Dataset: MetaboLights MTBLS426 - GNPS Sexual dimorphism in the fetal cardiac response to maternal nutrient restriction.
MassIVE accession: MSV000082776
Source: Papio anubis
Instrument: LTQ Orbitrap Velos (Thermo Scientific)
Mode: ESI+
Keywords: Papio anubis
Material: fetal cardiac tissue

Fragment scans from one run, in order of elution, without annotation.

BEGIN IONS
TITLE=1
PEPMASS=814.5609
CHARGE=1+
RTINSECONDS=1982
184.0332 47
184.9306 1
341.3628 3
464.4895 1
517.5477 2
574.5186 2
618.5620 2
629.7027 12
637.6602 2
642.4539 2
644.5740 1
646.5408 1
655.6403 14
664.6021 2
673.6712 35
674.5960 11
714.6176 21
735.7093 1
737.7798 5
753.6460 2
754.6974 2
755.7067 5
771.7032 5
778.6769 9
780.7549 6
795.9222 7
796.7172 100
797.7816 3
END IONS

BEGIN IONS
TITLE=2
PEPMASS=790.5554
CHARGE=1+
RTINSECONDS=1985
184.0224 43
185.0608 4
186.1371 1
457.4160 1
506.2477 1
550.5995 2
561.4290 1
569.4615 1
605.6816 100
618.6425 3
631.6738 2
634.5265 1
649.6398 11
650.6790 12
690.7044 26
731.6534 4
741.0360 1
746.6827 1
747.6791 4
754.7626 5
756.6407 2
758.6990 1
772.6565 61
773.6121 4
781.5286 2
END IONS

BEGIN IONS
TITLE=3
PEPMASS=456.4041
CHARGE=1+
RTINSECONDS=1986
129.0994 2
137.0871 1
195.2280 2
295.3031 13
316.3377 1
325.3489 3
356.1607 1
359.4360 1
367.4204 1
375.9153 1
396.2426 2
397.3513 100
398.4269 18
404.9306 1
415.3400 2
421.3890 1
425.7144 3
438.5170 8
439.4870 8
447.3916 2
448.0250 2
END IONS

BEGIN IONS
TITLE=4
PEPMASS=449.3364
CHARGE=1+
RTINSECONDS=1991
135.0220 4
148.9016 6
162.9821 13
184.1111 6
249.2476 6
257.2515 6
267.3315 5
269.3293 4
284.8361 6
293.3098 5
303.2691 7
313.7417 5
347.3347 5
375.3501 5
379.6594 11
386.0817 5
389.2251 77
390.2568 12
391.3738 8
399.4257 5
404.3402 4
404.9751 5
407.2001 16
419.4575 22
421.3290 7
431.4821 100
432.2804 10
433.1732 7
END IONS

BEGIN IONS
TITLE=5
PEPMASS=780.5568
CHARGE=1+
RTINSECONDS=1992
184.0028 100
184.9575 1
389.3768 2
391.4125 2
392.3770 2
496.4295 1
502.3756 1
514.3209 3
520.4688 1
540.4094 1
575.6889 1
597.5869 6
621.6904 1
638.4146 1
639.6354 40
655.8224 2
656.6851 2
657.7634 1
680.4766 1
682.7139 1
721.6144 36
737.6928 2
744.6829 1
748.6055 2
762.0171 2
762.6552 20
763.5392 1
END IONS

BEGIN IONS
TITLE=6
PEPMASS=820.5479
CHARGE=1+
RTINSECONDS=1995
183.9739 9
635.6793 2
637.5794 20
679.6329 5
743.7650 1
760.5927 2
761.5515 100
762.5533 2
770.6804 1
777.7001 5
784.7269 5
788.7397 4
802.6832 25
END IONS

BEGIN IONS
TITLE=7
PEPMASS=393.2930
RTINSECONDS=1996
72.0417 7
97.0480 7
113.0584 24
114.1438 13
137.0739 6
149.0559 64
150.0427 27
151.0072 21
154.9816 35
167.0461 14
168.0515 10
168.9888 10
184.0933 4
191.2233 6
203.2380 5
239.2213 11
279.2948 16
280.2384 42
281.2617 69
309.3641 6
319.2059 7
333.3806 100
334.1277 7
335.2694 7
351.3020 35
358.1960 7
372.7424 10
375.4233 62
END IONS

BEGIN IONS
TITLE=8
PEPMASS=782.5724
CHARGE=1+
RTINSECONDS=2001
184.0163 100
185.0177 6
185.8461 1
341.4158 3
391.4194 2
392.4507 3
393.4473 1
419.3918 2
422.4038 2
526.5492 4
543.8644 1
544.5129 23
597.6498 2
599.7067 12
615.4822 1
623.6454 5
639.9177 1
641.7166 81
659.7060 2
722.7225 6
723.6422 54
724.6995 2
739.7613 2
746.8029 2
752.6112 1
763.7980 3
764.7416 48
765.6827 2
END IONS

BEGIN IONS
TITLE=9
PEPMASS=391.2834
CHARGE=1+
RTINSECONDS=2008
71.0359 12
113.0426 27
148.9423 100
166.9538 24
261.1011 12
279.1139 92
373.3931 2
END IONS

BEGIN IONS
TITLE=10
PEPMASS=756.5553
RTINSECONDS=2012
183.9979 100
283.1639 1
364.3809 4
367.4113 3
375.1054 3
390.3413 2
393.3690 5
480.4114 1
496.4258 2
516.4104 4
520.3521 1
560.1548 1
573.5724 3
597.7698 2
614.7529 2
615.6033 23
653.6157 1
657.1299 4
671.4937 2
693.9722 2
697.0198 3
697.6428 18
698.6267 3
700.1157 1
720.5978 2
721.7127 2
738.5721 35
739.5229 1
END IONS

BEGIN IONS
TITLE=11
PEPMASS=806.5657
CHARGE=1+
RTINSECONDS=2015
183.9890 50
308.2207 8
540.4476 3
544.4352 3
568.4509 6
607.7567 4
621.7032 12
623.6109 8
647.4046 5
660.4798 21
665.5891 25
682.5988 4
683.7626 3
688.7566 9
705.6291 3
706.6161 3
719.3885 3
746.9333 9
747.6382 39
756.6619 17
763.6127 3
770.6184 12
771.6967 3
773.8497 3
774.6855 24
785.1775 3
788.6370 100
789.8461 3
END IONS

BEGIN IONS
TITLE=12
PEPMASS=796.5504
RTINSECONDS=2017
183.9792 100
185.0050 2
389.2987 2
390.2936 4
407.2164 3
502.4245 2
520.4700 1
530.0184 1
540.4524 1
541.4051 1
556.4094 2
613.5867 8
637.7390 2
640.5168 4
654.6651 1
655.5875 38
658.3973 1
673.6724 2
698.6773 1
735.7698 2
737.4836 72
738.3340 3
753.5940 3
760.6267 3
764.5995 2
778.5966 67
779.5218 2
786.1909 2
END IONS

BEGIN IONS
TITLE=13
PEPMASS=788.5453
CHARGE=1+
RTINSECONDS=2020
184.0507 100
185.0805 3
364.3969 2
496.5873 3
532.4352 2
534.4108 2
585.6121 2
603.6722 30
605.7421 2
615.7087 1
630.6473 2
647.7471 15
648.5580 2
650.6692 1
688.5994 2
690.9484 2
703.2673 1
711.8176 1
720.7029 2
729.6962 7
736.6070 1
738.8073 4
752.6594 1
756.7585 5
758.2985 1
770.1635 3
770.7841 43
771.7361 3
END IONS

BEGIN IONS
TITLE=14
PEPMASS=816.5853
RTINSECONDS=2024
183.9971 21
184.9810 3
341.3342 4
342.3152 2
391.4082 1
517.5015 4
519.5823 1
617.3201 1
631.7772 4
636.5829 1
639.7141 11
642.5291 3
657.6348 8
658.5889 2
666.6116 2
675.5928 18
676.5864 12
716.5694 11
718.8261 1
737.5384 2
755.4891 4
756.5767 2
757.6384 7
762.6401 1
773.6455 1
780.6308 15
798.6660 100
799.9407 2
END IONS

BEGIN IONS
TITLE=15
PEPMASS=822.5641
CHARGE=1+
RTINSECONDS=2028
184.0132 13
392.4006 2
431.3952 4
527.6560 2
554.4697 1
582.5165 6
637.7626 6
639.7047 18
663.7574 2
681.6562 15
695.4490 2
699.7170 3
704.5987 2
714.6198 1
724.6513 9
761.7565 2
762.7551 5
763.6537 100
764.7322 10
772.7949 1
778.7265 1
779.6409 5
782.7708 1
786.6638 5
790.7658 2
791.8912 2
804.6782 64
805.5952 1
END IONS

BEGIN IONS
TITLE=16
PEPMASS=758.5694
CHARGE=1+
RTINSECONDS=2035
184.0040 100
184.9309 2
502.4701 2
520.5291 8
599.5826 1
617.6954 11
635.8977 1
679.4017 1
698.5626 1
699.6297 1
700.5875 1
722.7100 1
740.6384 19
END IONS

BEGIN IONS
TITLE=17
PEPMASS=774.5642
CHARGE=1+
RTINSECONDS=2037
184.0304 26
185.0347 2
339.4040 1
516.4460 2
534.4166 10
615.6716 6
633.6988 8
634.6780 17
674.6225 19
714.8603 1
715.6934 1
738.7841 1
756.0833 5
756.7068 100
757.7554 1
END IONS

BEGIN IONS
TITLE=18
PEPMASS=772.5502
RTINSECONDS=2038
183.9797 100
184.8156 2
364.3181 4
391.3285 1
409.3347 3
480.5126 4
504.6526 1
514.5176 2
532.3447 15
574.5258 2
576.4205 2
589.5876 3
613.6581 3
631.5558 85
634.6392 1
654.4254 3
672.5492 5
695.6656 6
711.5761 1
712.6757 2
713.5498 3
729.6036 2
736.5140 3
737.6946 1
740.8960 1
753.9828 9
754.6588 97
755.7002 6
END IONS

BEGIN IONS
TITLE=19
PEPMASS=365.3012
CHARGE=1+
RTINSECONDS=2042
173.2046 30
179.2005 24
195.0356 7
227.2318 22
235.2653 14
237.2758 9
240.9384 11
259.2812 8
291.3170 36
295.1432 5
301.2310 15
304.9542 10
306.3179 26
307.2222 100
309.2565 15
311.3480 8
315.3871 51
333.4026 25
348.3140 22
360.0742 19
END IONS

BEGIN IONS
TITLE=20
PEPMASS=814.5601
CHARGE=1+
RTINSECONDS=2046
183.9979 43
184.8902 2
341.3501 3
496.5253 1
532.3267 1
574.4109 1
629.7072 14
631.7134 3
634.5569 6
655.6843 4
660.6747 3
673.6558 21
674.5917 38
676.4892 1
714.6789 5
737.6943 2
746.6475 1
753.7663 2
754.7025 3
755.6820 9
756.6409 1
764.7539 2
771.8335 1
778.7000 10
780.7144 1
782.8063 1
796.6923 100
797.6871 4
END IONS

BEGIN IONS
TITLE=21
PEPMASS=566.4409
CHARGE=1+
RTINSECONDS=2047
184.9935 7
197.0635 6
283.2093 60
301.3105 7
367.3413 8
369.3629 65
381.3114 67
425.3729 10
429.4657 32
430.4308 6
438.9390 7
450.6565 9
459.3956 25
464.4152 6
500.8276 7
505.3575 8
506.4880 27
507.5766 11
508.4588 9
520.6390 8
521.7745 6
530.3963 7
531.4887 17
537.3238 6
548.5143 100
549.4901 69
557.6632 10
558.6163 15
END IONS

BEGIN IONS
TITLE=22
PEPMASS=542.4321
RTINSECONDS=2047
102.0906 1
123.1166 24
124.1199 13
125.1228 1
241.1415 1
283.2612 3
284.2661 6
285.2693 3
300.2893 3
301.2922 4
302.2962 3
340.3207 40
341.3236 75
342.3266 72
366.3372 1
367.3391 2
368.3419 3
424.4060 1
499.3189 1
542.4310 100
END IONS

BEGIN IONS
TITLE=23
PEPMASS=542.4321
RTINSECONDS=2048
123.1073 2
124.1338 2
242.2333 2
283.2493 4
284.2849 6
285.3436 4
300.3162 1
340.3668 45
341.4044 95
342.3974 100
343.4250 2
366.4408 2
483.4391 1
495.4842 3
507.4904 6
524.5873 3
525.4704 11
532.9545 1
END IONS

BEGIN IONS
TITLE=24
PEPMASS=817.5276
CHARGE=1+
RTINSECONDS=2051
184.0519 12
633.7654 8
635.7496 3
641.7449 3
644.6945 2
659.7742 3
676.7969 2
677.6695 6
678.6209 3
688.7863 1
690.6402 1
708.6703 1
718.6491 9
757.5853 1
759.5874 32
764.7973 2
772.7560 1
775.7126 2
782.7892 10
786.8162 2
800.7455 100
801.6396 1
END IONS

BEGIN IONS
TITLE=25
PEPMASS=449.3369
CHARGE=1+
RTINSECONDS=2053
133.0394 9
141.1654 6
142.1510 7
153.1689 10
184.0720 13
232.2480 10
267.2932 10
291.2234 17
323.3181 10
361.3767 17
378.8859 7
389.4706 25
391.3779 11
403.3505 10
404.6841 13
407.2976 9
413.3576 19
417.4848 15
421.1807 9
423.0645 9
427.8712 9
431.4563 100
432.4642 38
433.2115 13
435.1951 6
438.4047 13
439.9983 11
440.9506 13
END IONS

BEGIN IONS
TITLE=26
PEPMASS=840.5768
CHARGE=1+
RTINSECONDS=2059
184.0940 15
341.3269 4
346.2760 2
556.3882 2
622.6469 2
644.6347 2
655.6818 34
657.6937 5
662.6440 2
663.5927 3
681.7718 3
698.5765 2
699.6432 21
700.7009 6
702.4258 3
717.6370 4
740.5615 9
753.3682 2
779.6628 5
780.7903 6
781.6401 49
782.6254 5
796.7549 2
797.7016 13
804.7377 8
806.9606 2
822.6735 100
823.7495 3
END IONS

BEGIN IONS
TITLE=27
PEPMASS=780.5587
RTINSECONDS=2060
184.0162 80
389.4312 5
391.3667 4
392.3837 4
399.4310 3
417.2848 4
464.3271 2
514.3670 3
522.4186 3
540.3307 5
542.3364 3
597.6606 14
621.5931 2
638.5436 3
639.6611 90
655.9077 3
656.7371 4
657.5870 7
680.6767 3
682.6429 6
719.5867 2
720.6689 3
721.5860 100
722.6282 9
737.6347 8
744.5973 8
762.6099 50
763.6649 3
END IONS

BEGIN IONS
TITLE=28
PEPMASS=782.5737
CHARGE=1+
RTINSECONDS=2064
184.0125 100
341.4130 4
373.2000 2
375.2782 2
390.3777 2
391.4419 2
392.4058 3
393.2850 2
514.4023 1
516.3228 2
526.5888 2
542.5886 2
544.4736 13
599.6276 7
614.6653 2
623.7211 7
632.5235 4
639.7300 1
641.6840 72
642.5503 1
659.6765 1
722.0197 2
722.7915 6
723.6765 38
739.6731 2
746.6808 3
750.6909 1
764.7053 54
END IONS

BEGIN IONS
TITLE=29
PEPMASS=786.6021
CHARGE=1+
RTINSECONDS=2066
183.9613 100
184.9064 4
313.3362 3
341.2714 2
504.4167 1
529.6213 2
532.3780 1
548.3585 2
601.6008 33
603.5220 3
615.6041 2
627.6755 3
645.4885 36
646.5989 2
657.5820 1
663.6060 2
695.7974 2
727.3491 11
728.7805 3
730.7963 3
732.6182 2
743.6277 3
750.5916 4
754.5966 4
758.1858 1
768.6887 41
769.6378 4
777.1971 2
END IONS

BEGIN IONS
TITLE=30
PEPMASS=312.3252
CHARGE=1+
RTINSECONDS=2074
117.9989 15
128.0216 6
139.0273 4
178.0451 10
183.1315 6
208.1101 7
212.1682 9
227.2554 5
235.1863 4
237.1807 8
252.2791 21
253.1515 21
254.1255 10
256.2624 5
266.2923 13
267.2911 13
270.3406 26
271.2711 34
284.2738 9
291.7640 19
294.2688 100
END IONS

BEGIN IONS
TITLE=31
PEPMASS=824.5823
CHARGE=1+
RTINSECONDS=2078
184.0926 15
341.4105 1
392.3773 1
415.4951 2
433.4166 2
554.2535 1
556.5330 5
558.5269 8
584.4651 2
625.6559 1
639.8287 3
641.7014 2
665.8016 3
683.7591 8
684.7059 3
696.6964 1
715.4427 1
726.8170 2
737.7690 1
763.6583 2
764.6529 5
765.6741 33
766.6431 4
781.0773 1
781.6924 5
788.7303 7
806.7204 100
807.5612 1
END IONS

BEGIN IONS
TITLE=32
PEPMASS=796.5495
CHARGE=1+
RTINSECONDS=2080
184.0350 58
185.1590 1
390.4295 1
407.4130 1
516.4418 1
520.5351 2
556.4426 1
613.6777 11
630.6158 1
637.6771 1
654.6196 1
655.6796 20
735.9833 1
736.8524 6
737.6709 100
738.7126 1
753.7508 2
760.7563 2
778.6855 40
779.7450 2
END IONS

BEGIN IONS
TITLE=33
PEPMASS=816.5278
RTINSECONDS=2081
184.0068 18
185.0406 1
310.3747 2
341.2503 6
355.1889 2
391.4058 2
392.3977 4
517.5263 2
519.5984 3
631.6871 4
636.6239 4
639.6876 11
642.5147 15
657.5259 15
660.6127 2
668.5974 3
674.5558 2
675.6061 27
676.5588 15
716.5865 5
737.6683 2
755.6218 6
756.7835 2
757.7361 7
762.6541 3
780.6259 16
782.6596 8
798.6427 100
END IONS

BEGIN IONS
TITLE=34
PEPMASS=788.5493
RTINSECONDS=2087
183.9890 100
185.0573 4
265.1487 1
279.1888 1
364.2791 3
435.3662 2
496.5951 2
524.5422 1
534.3831 3
548.2255 4
598.4498 6
603.5928 30
605.7598 3
616.6118 2
629.7217 3
630.5916 2
647.6436 35
688.6097 3
711.4757 3
720.5690 3
728.6534 4
729.5723 15
738.6892 7
745.9989 2
753.6481 3
756.5983 6
770.6032 63
771.5003 1
END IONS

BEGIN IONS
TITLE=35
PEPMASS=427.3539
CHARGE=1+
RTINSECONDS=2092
111.0407 5
129.0299 11
141.1204 6
147.1409 3
165.1455 4
180.1692 4
185.1070 3
203.2103 12
245.1598 4
267.2047 6
269.2093 100
281.2659 3
287.3409 23
297.1476 9
313.3434 6
315.2466 23
325.6991 4
327.2184 3
365.2894 3
367.4483 21
368.7885 14
369.3951 11
371.4497 3
385.4492 5
409.3498 29
410.3378 6
411.3696 6
418.0880 5
END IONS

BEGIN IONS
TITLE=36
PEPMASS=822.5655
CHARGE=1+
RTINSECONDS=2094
183.9817 16
390.4283 1
431.4706 1
582.4412 4
619.5809 2
637.6592 5
639.6634 13
648.6506 1
650.6371 2
654.5798 2
663.7441 3
666.6187 1
668.7038 1
681.6821 10
684.6288 3
699.7385 3
724.5797 6
743.6883 2
761.7186 2
762.5939 2
763.6082 100
764.7248 2
772.8091 2
778.6168 1
779.6277 9
786.6436 8
790.8728 2
804.6546 85
END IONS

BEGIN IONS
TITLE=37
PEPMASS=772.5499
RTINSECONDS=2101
183.9838 100
364.4289 2
388.4441 2
409.2282 1
451.2728 1
461.4276 1
480.4567 2
496.2618 1
504.4327 3
532.4267 5
600.5549 1
613.7421 4
614.4799 6
618.5130 3
631.6371 33
634.1470 1
672.6626 3
711.5325 2
712.6190 2
713.7772 6
729.5404 2
736.5469 6
741.7679 1
754.5947 69
755.7180 3
763.0948 2
763.7252 1
END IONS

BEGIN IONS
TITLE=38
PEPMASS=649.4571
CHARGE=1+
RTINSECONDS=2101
90.8808 5
103.0595 4
107.9914 5
113.9741 6
131.0866 5
152.1163 4
163.8758 6
178.9218 5
184.0729 100
185.0764 15
248.7263 5
275.2081 5
345.9548 4
384.6869 5
439.7382 5
529.4733 6
649.4514 13
END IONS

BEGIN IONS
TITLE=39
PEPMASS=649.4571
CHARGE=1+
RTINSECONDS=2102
184.1967 63
185.1831 17
209.1797 9
221.2125 15
227.1969 15
301.2161 13
325.2567 17
365.9925 39
383.0201 16
393.4125 23
399.3696 16
401.2206 10
478.4281 13
516.8743 21
525.6965 16
531.5289 17
542.3804 17
564.6157 31
567.5388 12
584.8569 21
589.4071 12
606.4453 23
607.7217 12
609.1951 20
631.6950 100
632.4424 11
633.5869 15
636.3763 13
END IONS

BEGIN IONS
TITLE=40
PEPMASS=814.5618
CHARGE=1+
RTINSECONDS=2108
183.9612 47
341.3242 4
390.2524 2
423.3610 2
624.6698 4
629.6827 38
634.5370 10
637.5863 2
655.6210 7
656.5925 3
660.5726 4
673.5876 34
674.5447 77
714.5460 5
716.6732 3
727.7164 2
746.6216 3
751.6144 2
754.7281 4
755.6762 23
756.6605 3
764.7144 5
771.5867 5
778.5629 13
779.6678 2
782.6931 4
796.6132 100
797.6746 7
END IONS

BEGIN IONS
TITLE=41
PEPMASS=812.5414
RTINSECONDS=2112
184.0117 41
207.9586 6
341.4108 5
496.5167 6
556.3542 4
605.8090 5
627.6554 100
629.5631 9
653.6320 10
671.6611 44
683.7361 4
712.8007 4
714.6638 8
724.7024 17
725.7098 6
735.6499 6
751.6863 8
752.7036 15
753.6083 92
754.6894 7
758.8515 5
769.6439 10
776.5984 12
780.7719 22
793.6662 5
794.7424 74
795.7133 6
803.5249 9
END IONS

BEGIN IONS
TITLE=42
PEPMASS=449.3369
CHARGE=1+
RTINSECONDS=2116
109.0334 3
135.9768 4
207.2228 3
229.1869 4
239.2317 3
250.2689 2
265.1891 3
287.3330 3
307.7938 4
313.3042 6
317.3764 3
330.8228 4
350.4073 2
351.3946 2
368.3228 5
371.8788 3
375.3467 6
385.9409 2
388.2347 3
389.3056 17
393.3595 6
403.4236 3
407.4790 6
412.0065 5
413.3560 14
419.1170 19
431.4357 100
441.1659 3
END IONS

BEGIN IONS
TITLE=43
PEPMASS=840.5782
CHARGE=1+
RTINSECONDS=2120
183.9795 15
461.2668 3
462.2667 2
486.3993 2
572.4501 2
655.0342 2
655.6904 29
657.7010 6
660.5045 5
662.8522 2
681.6460 3
699.7422 15
700.5643 36
715.3978 2
717.4557 3
740.6583 4
742.6414 2
766.5824 3
779.7254 2
780.6577 6
781.6074 84
782.7401 5
797.6645 4
803.7247 2
804.7108 9
806.7277 3
808.6446 2
822.6436 100
END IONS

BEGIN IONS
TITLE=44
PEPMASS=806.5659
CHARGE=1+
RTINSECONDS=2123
184.0844 53
336.2214 9
381.3737 2
390.4053 2
417.3622 2
446.4834 2
522.3082 2
540.4020 5
607.6395 2
621.6611 12
623.5541 4
647.5920 2
660.5529 49
664.6434 3
665.6824 22
683.0819 2
683.7317 3
706.6087 2
730.6646 3
746.5604 7
747.6324 30
748.5577 7
756.6650 9
763.6675 6
770.6507 20
774.6811 19
788.6394 100
789.5112 9
END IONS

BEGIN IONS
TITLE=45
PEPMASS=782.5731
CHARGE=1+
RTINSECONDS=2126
184.0132 100
341.4056 2
375.3163 2
390.3735 3
391.3324 3
392.4831 2
502.5645 1
516.4751 5
518.4404 1
520.6204 2
526.4205 2
544.5760 6
599.6984 13
623.6982 6
641.6478 68
642.3737 2
658.7477 3
659.7164 2
706.7386 1
722.0104 2
722.9934 3
723.6465 48
724.6303 2
739.7538 4
746.9316 3
763.8365 4
764.6796 51
765.4600 2
END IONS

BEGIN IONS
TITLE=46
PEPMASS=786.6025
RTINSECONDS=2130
183.9827 100
184.8811 3
317.2025 2
341.3990 1
402.4424 1
503.4689 1
518.3787 1
530.1305 1
586.4359 2
594.1856 2
601.6317 25
627.6907 2
645.5996 23
646.6400 2
662.6835 3
663.6626 4
668.6298 1
679.4223 3
686.5859 3
725.4576 1
726.4940 3
727.6446 7
737.2061 1
743.7187 2
754.6183 4
760.0084 1
768.5623 47
769.8854 5
END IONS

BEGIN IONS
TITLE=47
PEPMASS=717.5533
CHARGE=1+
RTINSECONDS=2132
184.0875 25
362.2269 1
363.2703 1
445.5387 3
463.5022 100
464.3386 1
471.4835 2
517.3131 1
540.5251 1
574.1927 4
576.6625 4
601.2526 3
615.4807 1
617.3407 1
619.5792 1
620.8019 1
627.7911 1
637.4365 1
644.7101 1
657.2936 1
658.5126 1
659.6132 3
695.3333 1
698.7098 1
699.6567 27
700.5819 7
701.7119 2
END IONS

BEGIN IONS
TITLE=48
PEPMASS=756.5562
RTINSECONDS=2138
184.0322 100
184.8962 2
293.3628 1
364.4331 2
365.3353 2
367.3660 5
390.4300 3
392.4211 3
393.2954 4
498.5258 1
500.5137 1
502.4550 1
516.4695 3
573.7394 3
609.9697 1
615.6288 16
657.1335 3
685.4078 1
696.3659 1
697.6379 16
720.6940 3
738.0706 2
738.6968 23
739.5551 1
END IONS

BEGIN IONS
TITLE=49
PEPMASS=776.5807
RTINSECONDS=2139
184.0415 15
185.0623 1
351.3967 1
392.4427 1
599.6367 1
617.6550 11
635.6354 17
652.9118 1
653.6172 1
676.6190 1
733.6134 1
740.6235 6
756.8206 2
758.6609 100
759.6851 3
END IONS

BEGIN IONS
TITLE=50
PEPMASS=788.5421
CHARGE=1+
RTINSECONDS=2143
183.9998 100
184.9977 4
496.4701 2
522.5132 1
532.3882 2
534.4248 1
603.6179 30
605.6149 2
611.0501 1
615.4952 1
647.6586 11
650.4993 4
664.6831 1
688.5897 7
728.7507 1
729.6604 6
745.7040 1
756.6320 3
770.6381 97
771.4934 3
END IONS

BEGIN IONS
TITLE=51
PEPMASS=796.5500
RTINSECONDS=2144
183.9846 22
460.3125 1
595.5909 1
613.6846 17
614.6416 2
637.7064 1
655.6737 8
696.7081 1
736.7853 4
737.6179 100
738.6086 4
753.8624 1
778.6414 20
779.6523 1
END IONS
